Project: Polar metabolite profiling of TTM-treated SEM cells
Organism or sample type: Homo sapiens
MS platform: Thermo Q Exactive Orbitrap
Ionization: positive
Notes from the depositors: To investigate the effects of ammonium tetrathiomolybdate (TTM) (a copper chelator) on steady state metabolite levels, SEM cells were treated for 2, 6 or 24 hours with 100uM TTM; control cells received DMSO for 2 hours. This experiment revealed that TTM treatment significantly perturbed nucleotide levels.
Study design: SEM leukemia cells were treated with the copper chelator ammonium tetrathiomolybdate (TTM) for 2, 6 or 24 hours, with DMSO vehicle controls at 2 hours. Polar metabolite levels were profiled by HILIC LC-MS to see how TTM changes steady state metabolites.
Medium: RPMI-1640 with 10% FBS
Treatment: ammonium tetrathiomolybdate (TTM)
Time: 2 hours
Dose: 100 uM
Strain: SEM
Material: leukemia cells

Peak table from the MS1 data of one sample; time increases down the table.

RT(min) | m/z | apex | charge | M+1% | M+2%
11.22 | 363.152 | 3.7e5 | - | - | -
11.22 | 252.993 | 3.0e5 | - | - | -
11.22 | 412.088 | 1.2e5 | - | - | -
11.24 | 350.156 | 8.1e5 | - | - | -
11.24 | 277.104 | 6.8e5 | - | - | -
11.24 | 181.009 | 3.2e5 | - | - | -
11.24 | 618.075 | 2.9e5 | - | - | -
11.24 | 409.098 | 2.2e5 | - | - | -
11.24 | 267.062 | 2.2e5 | - | - | -
11.26 | 390.104 | 4.1e5 | - | - | -
11.26 | 404.026 | 3.2e5 | - | - | -
11.26 | 329.049 | 2.4e5 | - | - | -
11.26 | 325.077 | 2.3e5 | - | - | -
11.26 | 362.072 | 2.2e5 | - | - | -
11.26 | 621.446 | 2.2e5 | - | - | -
11.26 | 706.085 | 2.1e5 | - | - | -
11.26 | 331.078 | 1.8e5 | - | - | -
11.26 | 706.370 | 1.7e5 | - | - | -
11.26 | 181.097 | 1.7e5 | - | - | -
11.26 | 356.061 | 1.6e5 | - | - | -
11.26 | 98.097 | 1.4e5 | - | - | -
11.26 | 210.197 | 1.3e5 | - | - | -
11.26 | 367.095 | 1.3e5 | - | - | -
11.26 | 379.099 | 1.3e5 | - | - | -
11.26 | 103.131 | 1.2e5 | - | - | -
11.26 | 295.212 | 1.2e5 | - | - | -
11.26 | 442.099 | 1.0e5 | - | - | -
11.28 | 242.642 | 7.8e5 | 2 | 28 | -
11.28 | 346.078 | 3.4e5 | - | - | -
11.28 | 418.099 | 3.2e5 | - | - | -
11.28 | 344.061 | 1.9e5 | - | - | -
11.28 | 393.115 | 1.9e5 | - | - | -
11.28 | 407.130 | 1.2e5 | - | - | -
11.28 | 494.116 | 1.2e5 | - | - | -
11.28 | 166.098 | 9.2e4 | - | - | -
11.29 | 217.046 | 1.4e5 | - | - | -
11.29 | 416.119 | 1.2e5 | - | - | -
11.29 | 301.056 | 1.1e5 | - | - | -
11.31 | 411.125 | 7.0e5 | 1 | 16 | -
11.31 | 364.088 | 4.1e5 | - | - | -
11.31 | 364.115 | 1.4e5 | - | - | -
11.31 | 391.099 | 1.0e5 | - | - | -
11.31 | 307.114 | 9.7e4 | - | - | -
11.33 | 237.120 | 8.8e5 | - | - | -
11.33 | 365.111 | 6.4e5 | - | - | -
11.33 | 358.099 | 1.8e5 | - | - | -
11.33 | 213.051 | 1.5e5 | - | - | -
11.33 | 164.129 | 1.4e5 | - | - | -
11.33 | 302.051 | 1.4e5 | - | - | -
11.33 | 245.114 | 1.3e5 | - | - | -
11.33 | 404.141 | 1.2e5 | - | - | -
11.33 | 377.979 | 1.2e5 | - | - | -
11.35 | 288.072 | 8.4e5 | 1 | 14 | -
11.35 | 280.067 | 3.7e5 | - | - | -
11.35 | 370.098 | 2.2e5 | - | - | -
11.35 | 259.057 | 1.3e5 | - | - | -
11.35 | 421.109 | 1.1e5 | - | - | -
11.37 | 337.088 | 2.1e5 | - | - | -
11.37 | 361.089 | 2.1e5 | - | - | -
11.37 | 386.072 | 1.7e5 | - | - | -
11.37 | 359.071 | 1.3e5 | - | - | -
11.37 | 467.998 | 1.1e5 | - | - | -
11.37 | 464.141 | 9.2e4 | - | - | -
11.39 | 828.427 | 1.1e5 | - | - | -
11.39 | 317.109 | 9.2e4 | - | - | -
11.41 | 289.067 | 2.5e5 | - | - | -
11.41 | 134.118 | 1.0e5 | - | - | -
11.43 | 472.110 | 8.8e4 | - | - | -
11.45 | 827.925 | 1.4e5 | - | - | -
11.51 | 319.078 | 2.2e5 | - | - | -
11.51 | 464.105 | 1.4e5 | - | - | -
11.51 | 279.083 | 9.7e4 | - | - | -
11.51 | 524.126 | 9.2e4 | - | - | -
11.51 | 309.102 | 9.2e4 | - | - | -
11.53 | 310.077 | 8.2e5 | 1 | 14 | -
11.53 | 709.937 | 4.1e5 | - | - | -
11.53 | 243.062 | 3.1e5 | - | - | -
11.53 | 709.794 | 3.0e5 | - | - | -
11.53 | 380.083 | 2.2e5 | - | - | -
11.53 | 274.068 | 1.5e5 | - | - | -
11.53 | 211.020 | 1.4e5 | - | - | -
11.53 | 354.084 | 1.4e5 | - | - | -
11.53 | 327.152 | 1.3e5 | - | - | -
11.53 | 364.100 | 1.2e5 | - | - | -
11.53 | 295.057 | 1.2e5 | - | - | -
11.53 | 146.166 | 9.9e4 | - | - | -
11.53 | 417.066 | 9.4e4 | - | - | -
11.53 | 297.072 | 8.9e4 | - | - | -
11.53 | 518.116 | 8.8e4 | - | - | -
11.55 | 313.067 | 4.9e5 | - | - | -
11.55 | 710.366 | 1.9e5 | - | - | -
11.55 | 303.033 | 1.5e5 | - | - | -
11.55 | 187.035 | 1.4e5 | - | - | -
11.55 | 617.825 | 1.1e5 | - | - | -
11.55 | 188.092 | 8.7e4 | - | - | -
11.57 | 340.088 | 3.8e5 | - | - | -
11.57 | 271.057 | 3.8e5 | - | - | -
11.57 | 174.998 | 2.1e5 | - | - | -
11.57 | 190.072 | 1.8e5 | - | - | -
11.57 | 298.077 | 1.5e5 | - | - | -
11.57 | 482.116 | 1.3e5 | - | - | -
11.57 | 86.060 | 1.1e5 | - | - | -
11.57 | 383.130 | 1.1e5 | - | - | -
11.57 | 387.055 | 1.0e5 | - | - | -
11.57 | 403.099 | 1.0e5 | - | - | -
11.57 | 154.050 | 9.9e4 | - | - | -
11.57 | 405.067 | 9.9e4 | - | - | -
11.59 | 318.046 | 5.0e5 | - | - | -
11.59 | 382.099 | 3.3e5 | - | - | -
11.59 | 156.991 | 2.0e5 | - | - | -
11.59 | 434.094 | 2.0e5 | - | - | -
11.59 | 404.083 | 2.0e5 | - | - | -
11.59 | 422.094 | 1.8e5 | - | - | -
11.59 | 452.105 | 1.8e5 | - | - | -
11.59 | 160.181 | 1.5e5 | - | - | -
11.59 | 300.035 | 1.4e5 | - | - | -
11.59 | 345.045 | 1.1e5 | - | - | -
11.59 | 255.009 | 1.1e5 | - | - | -
11.59 | 238.039 | 1.1e5 | - | - | -
11.59 | 269.100 | 1.1e5 | - | - | -
11.59 | 325.054 | 1.1e5 | - | - | -
11.59 | 412.146 | 9.2e4 | - | - | -
11.59 | 398.094 | 9.1e4 | - | - | -
11.61 | 228.976 | 1.4e5 | - | - | -
11.61 | 348.057 | 1.3e5 | - | - | -
11.61 | 709.650 | 1.2e5 | - | - | -
11.61 | 712.365 | 1.2e5 | - | - | -
11.61 | 618.075 | 1.1e5 | - | - | -
11.61 | 193.009 | 9.2e4 | - | - | -
11.63 | 240.072 | 3.4e5 | - | - | -
11.63 | 613.161 | 1.5e5 | - | - | -
11.63 | 247.045 | 1.1e5 | - | - | -
11.64 | 245.027 | 3.3e5 | - | - | -
11.64 | 123.041 | 2.8e5 | - | - | -
11.64 | 223.045 | 1.8e5 | - | - | -
11.64 | 190.035 | 1.4e5 | - | - | -
11.64 | 181.061 | 1.2e5 | - | - | -
11.66 | 307.078 | 5.4e5 | - | - | -
11.66 | 211.003 | 2.3e5 | - | - | -
11.66 | 375.056 | 2.2e5 | - | - | -
11.66 | 164.067 | 2.0e5 | - | - | -
11.66 | 828.092 | 1.6e5 | - | - | -
11.66 | 444.114 | 9.0e4 | - | - | -
11.68 | 158.045 | 2.2e5 | - | - | -
11.68 | 251.116 | 1.9e5 | - | - | -
11.68 | 619.168 | 1.9e5 | - | - | -
11.68 | 195.026 | 1.8e5 | - | - | -
11.68 | 268.067 | 1.4e5 | - | - | -
11.68 | 337.097 | 1.0e5 | - | - | -
11.68 | 112.040 | 9.2e4 | - | - | -
11.70 | 211.108 | 6.4e5 | - | - | -
11.70 | 710.080 | 3.1e5 | - | - | -
11.70 | 203.151 | 3.0e5 | - | - | -
11.70 | 314.051 | 2.1e5 | - | - | -
11.70 | 454.098 | 2.1e5 | - | - | -
11.70 | 253.104 | 1.4e5 | - | - | -
11.70 | 410.094 | 1.4e5 | - | - | -
11.70 | 147.092 | 1.1e5 | - | - | -
11.72 | 207.109 | 6.5e5 | - | - | -
11.72 | 710.223 | 3.2e5 | - | - | -
11.72 | 621.320 | 1.6e5 | - | - | -
11.72 | 828.259 | 1.5e5 | - | - | -
11.72 | 561.970 | 1.5e5 | - | - | -
11.72 | 335.109 | 9.5e4 | - | - | -
11.74 | 216.051 | 6.9e5 | - | - | -
11.74 | 485.981 | 5.3e5 | 1 | 34 | -
11.74 | 528.942 | 1.7e5 | - | - | -
11.74 | 566.926 | 1.0e5 | - | - | -
11.74 | 722.512 | 1.0e5 | - | - | -
11.74 | 274.104 | 9.7e4 | - | - | -
11.74 | 547.974 | 9.3e4 | - | - | -
11.74 | 207.125 | 9.1e4 | - | - | -
11.76 | 122.081 | 1.0e5 | - | - | -
11.78 | 282.119 | 1.1e5 | - | - | -
11.80 | 506.960 | 7.9e5 | - | - | -
11.80 | 144.066 | 5.7e5 | - | - | -
11.80 | 290.051 | 3.7e5 | - | - | -
11.80 | 375.104 | 2.8e5 | - | - | -
11.80 | 343.067 | 1.4e5 | - | - | -
11.80 | 245.077 | 1.2e5 | - | - | -
11.80 | 504.008 | 1.2e5 | - | - | -
11.80 | 522.934 | 1.1e5 | - | - | -
11.80 | 114.055 | 1.1e5 | - | - | -
11.80 | 360.056 | 1.0e5 | - | - | -
11.80 | 438.380 | 9.5e4 | - | - | -
11.80 | 238.056 | 9.5e4 | - | - | -
11.82 | 530.036 | 1.7e5 | - | - | -
11.82 | 621.571 | 1.4e5 | - | - | -
11.82 | 391.088 | 1.1e5 | - | - | -
11.82 | 544.944 | 1.0e5 | - | - | -
11.82 | 229.032 | 8.7e4 | - | - | -
11.84 | 257.092 | 3.2e5 | - | - | -
11.84 | 230.991 | 1.7e5 | - | - | -
11.84 | 157.134 | 1.1e5 | - | - | -
11.84 | 147.029 | 1.0e5 | - | - | -
11.86 | 210.061 | 9.4e5 | - | - | -
11.86 | 193.035 | 3.3e5 | - | - | -
11.86 | 166.098 | 1.1e5 | - | - | -
11.88 | 126.055 | 6.1e5 | - | - | -
11.88 | 175.024 | 1.9e5 | - | - | -
11.88 | 828.426 | 9.4e4 | - | - | -
11.90 | 324.093 | 8.0e5 | 1 | 11 | -
11.90 | 322.077 | 7.9e5 | 1 | 12 | -
11.90 | 213.088 | 6.4e5 | - | - | -
11.90 | 261.072 | 1.4e5 | - | - | -
11.90 | 289.115 | 1.3e5 | - | - | -
11.90 | 710.510 | 9.2e4 | - | - | -
11.90 | 295.086 | 8.7e4 | - | - | -
11.92 | 444.033 | 5.8e5 | 1 | 14 | -
11.92 | 163.080 | 3.7e5 | - | - | -
11.92 | 712.078 | 8.7e4 | - | - | -
11.94 | 215.081 | 7.2e5 | - | - | -
11.94 | 349.088 | 8.7e4 | - | - | -
11.96 | 139.018 | 2.8e5 | - | - | -
11.96 | 712.222 | 1.8e5 | - | - | -
11.96 | 365.120 | 1.3e5 | - | - | -
11.96 | 265.075 | 1.3e5 | - | - | -
11.98 | 115.039 | 1.2e5 | - | - | -
11.98 | 97.992 | 1.2e5 | - | - | -
12.00 | 285.040 | 1.2e5 | - | - | -
12.00 | 271.046 | 8.9e4 | - | - | -
12.02 | 95.061 | 2.5e5 | - | - | -
12.02 | 320.062 | 2.0e5 | - | - | -
12.02 | 621.446 | 1.6e5 | - | - | -
12.02 | 272.039 | 1.1e5 | - | - | -
12.02 | 393.144 | 8.8e4 | - | - | -
12.03 | 125.071 | 8.3e5 | - | - | -
12.03 | 505.976 | 3.8e5 | - | - | -
12.03 | 206.067 | 2.0e5 | - | - | -
12.03 | 310.009 | 1.1e5 | - | - | -
12.07 | 356.083 | 1.9e5 | - | - | -
12.09 | 331.078 | 3.8e5 | - | - | -
12.09 | 205.035 | 2.5e5 | - | - | -
12.09 | 543.961 | 1.3e5 | - | - | -
12.11 | 245.027 | 6.5e5 | - | - | -
12.11 | 240.072 | 3.8e5 | - | - | -
12.11 | 322.993 | 3.2e5 | - | - | -
12.11 | 350.072 | 3.2e5 | - | - | -
12.11 | 341.004 | 1.8e5 | - | - | -
12.11 | 261.001 | 1.5e5 | - | - | -
12.11 | 112.051 | 1.3e5 | - | - | -
12.11 | 378.067 | 1.1e5 | - | - | -
12.11 | 362.986 | 9.7e4 | - | - | -
12.13 | 368.083 | 2.5e5 | - | - | -
12.13 | 390.066 | 1.6e5 | - | - | -
12.13 | 621.571 | 9.9e4 | - | - | -
12.17 | 606.086 | 1.6e5 | - | - | -
12.25 | 370.135 | 1.2e5 | - | - | -
12.25 | 400.146 | 1.2e5 | - | - | -
12.27 | 292.103 | 1.3e5 | - | - | -
12.27 | 372.114 | 1.3e5 | - | - | -
12.29 | 176.140 | 8.9e4 | - | - | -
12.31 | 170.093 | 9.6e4 | - | - | -
12.33 | 208.046 | 5.9e5 | - | - | -
12.33 | 301.067 | 1.3e5 | - | - | -
12.35 | 375.104 | 2.1e5 | - | - | -
12.35 | 417.066 | 8.9e4 | - | - | -
12.35 | 477.087 | 8.8e4 | - | - | -
12.37 | 377.071 | 2.3e5 | - | - | -
12.37 | 306.094 | 2.1e5 | - | - | -
12.41 | 210.101 | 1.4e5 | - | - | -
12.41 | 338.072 | 1.4e5 | - | - | -
12.41 | 440.105 | 1.2e5 | - | - | -
12.41 | 284.061 | 9.2e4 | - | - | -
12.43 | 189.160 | 2.4e5 | - | - | -
12.43 | 343.028 | 1.8e5 | - | - | -
12.43 | 399.125 | 9.8e4 | - | - | -
12.45 | 173.202 | 9.6e4 | - | - | -
12.49 | 988.826 | 1.1e5 | - | - | -
12.51 | 241.119 | 2.7e5 | - | - | -
12.51 | 424.103 | 2.0e5 | - | - | -
12.51 | 395.093 | 1.0e5 | - | - | -
12.53 | 243.966 | 9.3e4 | - | - | -
12.53 | 379.099 | 9.0e4 | - | - | -
12.54 | 188.176 | 4.5e5 | - | - | -
12.54 | 369.250 | 2.0e5 | - | - | -
12.54 | 336.057 | 1.5e5 | - | - | -
12.54 | 354.068 | 1.0e5 | - | - | -
12.56 | 988.885 | 9.2e4 | - | - | -
12.60 | 309.046 | 2.0e5 | - | - | -
12.60 | 988.649 | 1.2e5 | - | - | -
12.62 | 988.709 | 1.2e5 | - | - | -
12.64 | 272.145 | 9.2e4 | - | - | -
12.64 | 345.044 | 9.0e4 | - | - | -
12.66 | 341.049 | 2.1e5 | - | - | -
12.68 | 167.082 | 4.2e5 | - | - | -
12.68 | 364.125 | 1.8e5 | - | - | -
12.68 | 373.039 | 1.4e5 | - | - | -
12.68 | 397.090 | 1.0e5 | - | - | -
12.70 | 545.983 | 4.0e5 | - | - | -
12.70 | 988.591 | 1.3e5 | - | - | -
12.70 | 988.769 | 1.2e5 | - | - | -
12.70 | 567.964 | 1.1e5 | - | - | -
12.70 | 583.966 | 9.6e4 | - | - | -
12.76 | 116.071 | 4.5e5 | - | - | -
12.76 | 152.057 | 1.3e5 | - | - | -
12.80 | 278.088 | 3.3e5 | - | - | -
12.80 | 339.057 | 2.8e5 | - | - | -
12.80 | 384.115 | 1.6e5 | - | - | -
12.80 | 213.001 | 8.7e4 | - | - | -
12.82 | 133.098 | 2.4e5 | - | - | -
12.82 | 249.072 | 1.6e5 | - | - | -
12.82 | 371.094 | 1.5e5 | - | - | -
12.84 | 376.049 | 1.6e5 | - | - | -
12.84 | 115.087 | 1.3e5 | - | - | -
12.84 | 456.100 | 9.6e4 | - | - | -
12.88 | 328.088 | 9.3e4 | - | - | -
12.90 | 333.044 | 1.6e5 | - | - | -
12.90 | 160.076 | 1.3e5 | - | - | -
12.90 | 356.120 | 1.1e5 | - | - | -
12.90 | 377.034 | 8.9e4 | - | - | -
12.90 | 598.070 | 8.8e4 | - | - | -
12.92 | 259.129 | 8.9e5 | 1 | 12 | -
12.92 | 415.049 | 9.1e4 | - | - | -
12.92 | 405.011 | 9.0e4 | - | - | -
12.94 | 156.085 | 2.0e5 | - | - | -
13.10 | 161.129 | 4.6e5 | - | - | -
13.10 | 144.102 | 2.2e5 | - | - | -
13.10 | 300.033 | 8.6e4 | - | - | -
13.12 | 276.994 | 1.2e5 | - | - | -
13.21 | 324.093 | 1.7e5 | - | - | -
13.21 | 301.017 | 1.3e5 | - | - | -
13.21 | 279.035 | 1.1e5 | - | - | -
13.23 | 356.083 | 2.0e5 | - | - | -
13.29 | 339.057 | 2.2e5 | - | - | -
13.29 | 319.162 | 1.1e5 | - | - | -
13.31 | 714.645 | 1.1e5 | - | - | -
13.33 | 289.140 | 5.8e5 | - | - | -
13.33 | 331.028 | 1.8e5 | - | - | -
13.39 | 255.098 | 1.1e5 | - | - | -
13.41 | 227.103 | 8.7e5 | 1 | 12 | -
13.41 | 219.098 | 1.1e5 | - | - | -
13.41 | 290.143 | 9.0e4 | - | - | -
13.43 | 392.120 | 9.6e4 | - | - | -
13.55 | 297.193 | 1.4e5 | - | - | -
13.55 | 341.219 | 1.1e5 | - | - | -
13.57 | 380.131 | 6.8e5 | - | - | -
13.57 | 257.114 | 3.6e5 | 1 | 13 | -
13.57 | 194.045 | 3.1e5 | - | - | -
13.57 | 258.061 | 2.8e5 | - | - | -
13.57 | 425.141 | 1.9e5 | - | - | -
13.57 | 382.016 | 1.0e5 | - | - | -
13.57 | 388.023 | 9.3e4 | - | - | -
13.57 | 714.729 | 9.1e4 | - | - | -
13.57 | 492.184 | 8.9e4 | - | - | -
13.57 | 422.037 | 8.8e4 | - | - | -
13.59 | 665.130 | 9.6e5 | 1 | 27 | 8
13.59 | 276.072 | 4.3e5 | - | - | -
13.59 | 212.056 | 2.7e5 | - | - | -
13.59 | 555.148 | 1.8e5 | - | - | -
13.59 | 714.812 | 1.2e5 | - | - | -
13.59 | 240.051 | 1.1e5 | - | - | -
13.61 | 366.042 | 4.4e5 | - | - | -
13.61 | 286.056 | 3.3e5 | 1 | 19 | -
13.61 | 287.124 | 1.6e5 | - | - | -
13.61 | 373.161 | 1.6e5 | - | - | -
13.63 | 381.134 | 1.0e5 | - | - | -
13.63 | 214.228 | 9.0e4 | - | - | -
13.67 | 206.093 | 1.1e5 | - | - | -
13.77 | 317.110 | 9.2e4 | - | - | -
13.79 | 246.182 | 3.1e5 | - | - | -
13.79 | 317.062 | 1.4e5 | - | - | -
13.79 | 84.081 | 9.0e4 | - | - | -
13.81 | 236.103 | 9.2e4 | - | - | -
13.84 | 130.087 | 8.1e5 | 1 | 7 | -
13.84 | 154.124 | 1.6e5 | - | - | -
13.94 | 176.092 | 2.8e5 | - | - | -
13.96 | 129.103 | 1.0e5 | - | - | -
14.14 | 275.124 | 3.1e5 | - | - | -
14.16 | 189.088 | 1.6e5 | - | - | -
14.20 | 128.071 | 1.2e5 | - | - | -
14.26 | 175.110 | 3.5e5 | - | - | -
14.26 | 381.078 | 9.9e4 | - | - | -
14.34 | 252.138 | 1.1e5 | - | - | -
14.36 | 175.108 | 1.2e5 | - | - | -
14.38 | 213.088 | 9.5e4 | - | - | -
14.40 | 83.061 | 7.7e5 | - | - | -
14.40 | 202.181 | 6.4e5 | - | - | -
14.40 | 130.098 | 6.0e5 | - | - | -
14.40 | 305.135 | 2.9e5 | - | - | -
14.40 | 243.098 | 2.4e5 | - | - | -
14.40 | 304.031 | 2.4e5 | - | - | -
14.40 | 138.106 | 1.9e5 | - | - | -
14.40 | 167.104 | 1.7e5 | - | - | -
14.40 | 286.250 | 1.1e5 | - | - | -
14.40 | 326.013 | 1.0e5 | - | - | -
14.42 | 70.065 | 1.9e5 | - | - | -
14.44 | 175.126 | 4.1e5 | - | - | -
14.44 | 207.110 | 1.6e5 | - | - | -
14.46 | 158.093 | 7.9e5 | - | - | -
14.46 | 197.101 | 6.8e5 | - | - | -
14.46 | 116.071 | 5.5e5 | - | - | -
14.47 | 184.130 | 3.0e5 | - | - | -
14.47 | 112.087 | 1.4e5 | - | - | -
14.47 | 127.098 | 1.3e5 | - | - | -
14.47 | 386.208 | 9.8e4 | - | - | -
14.47 | 187.132 | 9.1e4 | - | - | -
14.49 | 219.083 | 2.3e5 | - | - | -
14.49 | 122.085 | 1.3e5 | - | - | -
14.49 | 157.109 | 1.0e5 | - | - | -
